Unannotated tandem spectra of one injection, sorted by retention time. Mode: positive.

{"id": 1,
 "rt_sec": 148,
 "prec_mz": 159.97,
 "peak_list": [[86.09,9.5],[90.93,7.0],[90.95,9.5],[113.96,12.8],[117.93,6.2],[117.94,9.9],[118.94,7.0],[118.97,6.2],[123.96,8.4],[124.51,12.8],[128.95,8.8],[129.95,5.9],[130.94,8.4],[131.97,10.6],[132.95,5.1],[135.95,5.5],[135.98,8.8],[136.51,11.4],[141.93,11.0],[141.96,27.5],[142.96,23.4],[144.97,8.8],[148.94,6.6],[150.96,7.3],[153.96,7.3],[159.97,100.0],[159.99,9.9],[160.10,7.7]]}

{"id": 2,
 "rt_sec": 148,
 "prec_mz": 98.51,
 "peak_list": [[78.00,4.3],[80.94,4.0],[86.91,2.2],[87.00,46.6],[87.14,2.9],[87.50,7.3],[88.00,2.1],[89.51,3.8],[89.69,2.6],[90.94,4.8],[92.15,2.9],[95.51,2.6],[96.01,44.2],[96.51,6.2],[97.01,2.8],[98.51,100.0]]}

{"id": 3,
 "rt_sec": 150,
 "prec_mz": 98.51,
 "peak_list": [[78.50,3.2],[80.94,3.8],[86.83,4.2],[87.00,41.7],[96.01,75.2],[96.51,4.3],[97.00,4.1],[98.51,100.0]]}

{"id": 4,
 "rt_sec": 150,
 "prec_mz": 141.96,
 "peak_list": [[88.93,9.4],[89.92,10.1],[89.94,16.6],[90.95,60.3],[97.97,24.9],[98.01,13.7],[98.66,5.4],[99.94,11.2],[106.94,34.7],[107.95,14.4],[108.96,19.9],[109.02,4.0],[109.52,12.3],[112.95,18.4],[113.96,44.8],[116.94,4.3],[117.95,5.1],[118.94,9.4],[120.02,8.7],[121.96,6.5],[125.96,11.6],[126.97,6.9],[130.96,17.7],[131.94,8.3],[131.97,64.6],[136.95,16.2],[138.99,10.1],[141.96,100.0]]}

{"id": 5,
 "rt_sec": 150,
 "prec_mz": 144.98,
 "peak_list": [[121.97,100.0],[122.97,4.4],[123.96,9.7],[131.96,11.9],[144.98,68.5]]}

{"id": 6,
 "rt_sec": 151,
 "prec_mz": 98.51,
 "peak_list": [[78.00,1.6],[86.01,1.6],[87.00,18.3],[88.62,1.6],[94.56,1.6],[95.51,3.5],[96.01,31.2],[96.45,1.9],[96.51,6.7],[96.99,1.8],[98.29,1.6],[98.51,100.0]]}

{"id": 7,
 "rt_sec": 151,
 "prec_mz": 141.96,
 "peak_list": [[90.95,67.9],[91.95,6.3],[99.04,9.0],[100.95,12.3],[102.95,17.2],[107.95,10.1],[108.96,30.2],[109.51,13.8],[112.96,9.3],[113.96,100.0],[114.97,13.1],[114.98,10.8],[115.96,7.1],[117.98,14.6],[118.52,12.7],[118.98,10.8],[120.37,10.4],[124.94,7.8],[125.95,24.3],[130.96,12.7],[131.34,7.8],[131.97,47.8],[132.10,8.6],[132.97,8.6],[135.97,7.1],[136.95,18.7],[141.96,34.3]]}

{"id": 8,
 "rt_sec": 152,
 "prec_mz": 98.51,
 "peak_list": [[78.00,10.9],[87.00,75.7],[87.13,3.4],[87.50,19.2],[89.50,4.5],[95.91,3.3],[96.01,40.0],[96.51,7.7],[98.51,100.0]]}

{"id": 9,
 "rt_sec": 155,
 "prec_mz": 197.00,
 "peak_list": [[85.06,11.1],[98.10,8.0],[111.98,5.0],[124.80,6.5],[125.13,4.2],[130.00,8.0],[132.96,9.5],[143.97,10.7],[144.98,11.8],[149.95,10.7],[150.97,20.2],[151.03,9.5],[155.97,53.4],[165.48,13.0],[172.99,14.5],[173.98,100.0],[174.98,8.0],[179.09,9.2],[185.98,6.5],[187.97,6.9],[191.99,19.8],[192.29,9.2]]}

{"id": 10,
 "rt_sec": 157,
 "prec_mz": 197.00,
 "peak_list": [[111.98,10.3],[123.96,5.8],[125.10,9.4],[126.04,14.3],[126.98,13.0],[131.97,17.9],[132.96,21.0],[150.97,47.3],[151.10,13.4],[155.94,11.2],[155.97,74.1],[156.93,6.7],[156.97,19.6],[159.99,5.4],[161.07,7.6],[166.95,9.4],[167.96,8.9],[168.98,8.9],[171.96,13.4],[173.98,100.0],[174.98,9.8],[175.99,13.4],[187.98,9.4],[192.00,12.1],[196.85,7.6],[197.13,9.4],[197.15,9.4]]}

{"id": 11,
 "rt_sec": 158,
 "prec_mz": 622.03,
 "peak_list": [[155.10,4.9],[188.01,7.8],[203.99,8.1],[225.93,4.0],[228.93,4.3],[243.92,4.3],[246.92,7.9],[250.91,6.0],[261.97,4.5],[284.89,5.4],[285.95,5.1],[329.97,4.2],[354.87,4.3],[388.94,3.8],[392.03,4.2],[393.97,15.3],[411.99,6.0],[455.99,6.3],[473.17,5.8],[475.99,3.8],[477.96,4.7],[492.92,4.0],[497.01,5.1],[532.65,4.0],[540.01,17.0],[558.02,7.9],[605.01,3.8],[622.03,100.0]]}

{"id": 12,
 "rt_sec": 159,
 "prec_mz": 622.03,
 "peak_list": [[225.05,4.8],[226.04,5.9],[227.93,6.8],[229.95,4.4],[229.99,6.4],[274.93,6.1],[290.02,5.7],[307.95,7.2],[314.80,5.0],[329.96,12.5],[331.95,4.6],[333.94,5.7],[352.94,6.4],[355.05,5.7],[371.96,5.5],[399.43,5.5],[413.99,8.6],[431.99,5.0],[476.99,7.5],[485.79,5.3],[519.86,4.6],[530.57,5.9],[540.00,11.6],[541.00,7.2],[557.96,4.6],[578.47,6.6],[618.47,6.4],[622.03,100.0]]}

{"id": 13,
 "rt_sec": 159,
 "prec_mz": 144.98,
 "peak_list": [[121.97,100.0],[123.96,4.3],[131.96,12.0],[144.98,41.5]]}

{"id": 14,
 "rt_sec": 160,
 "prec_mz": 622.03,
 "peak_list": [[124.08,3.7],[182.97,4.0],[226.92,6.1],[242.94,3.4],[243.14,3.1],[247.94,5.8],[252.93,4.0],[288.93,2.9],[329.97,3.0],[352.33,3.0],[389.03,3.3],[397.29,3.3],[402.80,4.2],[405.93,4.2],[411.98,3.3],[415.97,10.3],[447.62,4.7],[448.26,4.3],[474.23,4.3],[484.81,3.0],[505.48,3.0],[526.87,3.9],[538.87,3.8],[582.89,3.1],[583.88,3.3],[592.17,3.0],[622.03,100.0],[622.39,3.9]]}

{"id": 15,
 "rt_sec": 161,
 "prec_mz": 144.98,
 "peak_list": [[121.97,100.0],[123.96,4.9],[131.96,11.2],[144.98,54.7]]}

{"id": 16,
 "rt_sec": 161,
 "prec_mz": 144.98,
 "peak_list": [[121.97,100.0],[123.96,6.5],[131.96,16.2],[144.98,64.6]]}

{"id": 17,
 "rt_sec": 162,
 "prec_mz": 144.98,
 "peak_list": [[121.97,100.0],[123.96,6.8],[131.96,13.1],[144.98,42.8]]}

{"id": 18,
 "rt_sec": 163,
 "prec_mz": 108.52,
 "peak_list": [[77.00,4.4],[83.00,5.4],[86.01,9.7],[87.00,44.9],[89.51,6.9],[95.01,8.1],[96.01,22.8],[97.51,39.7],[98.01,6.0],[98.48,4.1],[98.51,100.0]]}

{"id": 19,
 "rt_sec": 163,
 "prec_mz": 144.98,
 "peak_list": [[121.97,100.0],[123.96,9.2],[131.96,11.4],[144.98,61.8]]}

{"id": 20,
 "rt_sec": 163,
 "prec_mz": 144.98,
 "peak_list": [[121.97,100.0],[123.96,6.9],[131.96,12.0],[144.98,61.0]]}

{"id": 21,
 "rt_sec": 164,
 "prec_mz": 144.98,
 "peak_list": [[121.97,100.0],[123.96,5.7],[131.96,12.5],[144.98,57.9]]}

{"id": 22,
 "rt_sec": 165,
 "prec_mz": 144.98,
 "peak_list": [[121.97,100.0],[123.96,5.6],[131.96,11.6],[144.98,34.9]]}

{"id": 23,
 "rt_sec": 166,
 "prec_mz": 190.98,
 "peak_list": [[84.96,4.4],[105.96,51.8],[107.96,10.3],[117.96,5.4],[121.97,42.4],[123.97,6.0],[131.96,13.0],[144.99,8.4],[146.98,10.8],[148.95,10.6],[149.95,83.0],[150.96,12.4],[151.95,8.9],[154.97,4.1],[166.97,12.1],[167.96,100.0],[168.96,21.7],[169.96,27.3],[178.50,4.8],[178.55,6.5],[181.95,4.8],[185.98,4.3],[191.11,7.1]]}

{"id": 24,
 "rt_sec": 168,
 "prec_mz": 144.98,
 "peak_list": [[121.97,100.0],[123.96,6.6],[131.96,10.6],[144.98,50.9]]}

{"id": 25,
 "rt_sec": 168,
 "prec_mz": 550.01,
 "peak_list": [[115.96,18.1],[125.99,10.7],[133.97,33.8],[135.97,10.2],[151.98,9.7],[247.94,13.9],[317.00,12.5],[342.78,10.2],[342.93,12.0],[350.91,11.6],[360.81,8.3],[370.94,10.2],[386.48,12.0],[429.88,11.1],[445.86,10.2],[461.77,10.7],[463.78,11.1],[483.90,12.0],[491.80,18.1],[493.40,16.2],[498.84,10.7],[505.31,8.8],[526.00,11.1],[526.99,100.0],[530.99,9.3],[531.51,9.7],[536.99,12.0],[550.25,11.6]]}

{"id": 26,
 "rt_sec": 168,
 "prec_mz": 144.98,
 "peak_list": [[121.97,100.0],[131.96,10.4],[144.98,62.4]]}

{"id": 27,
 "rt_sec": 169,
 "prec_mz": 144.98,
 "peak_list": [[121.97,100.0],[123.96,5.9],[131.96,10.5],[144.98,58.6]]}

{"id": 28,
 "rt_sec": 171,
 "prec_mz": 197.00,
 "peak_list": [[105.97,8.9],[107.07,13.5],[107.96,7.8],[110.96,9.2],[111.98,8.9],[126.87,7.1],[129.99,4.6],[132.95,7.8],[143.92,6.0],[150.97,8.5],[151.95,8.5],[155.93,6.7],[155.97,42.2],[157.97,8.2],[159.99,8.2],[167.01,8.2],[170.94,7.4],[171.96,7.4],[172.98,6.7],[173.73,4.6],[173.99,100.0],[174.99,16.0],[175.98,6.4],[176.01,7.8],[180.14,6.7],[186.04,11.3],[191.99,8.2],[197.14,7.8]]}

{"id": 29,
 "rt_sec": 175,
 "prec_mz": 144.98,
 "peak_list": [[121.97,100.0],[123.96,4.2],[131.96,13.6],[144.98,47.4]]}

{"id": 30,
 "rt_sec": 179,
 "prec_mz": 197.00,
 "peak_list": [[75.94,4.4],[89.06,4.1],[93.94,5.0],[111.98,8.1],[123.96,4.7],[131.01,6.2],[132.96,13.6],[143.97,11.2],[150.97,7.3],[151.97,4.9],[155.97,17.9],[173.00,6.3],[173.95,4.2],[173.99,100.0],[176.00,5.4],[188.94,4.1]]}

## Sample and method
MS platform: maXis 4G
Run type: blank
Dataset: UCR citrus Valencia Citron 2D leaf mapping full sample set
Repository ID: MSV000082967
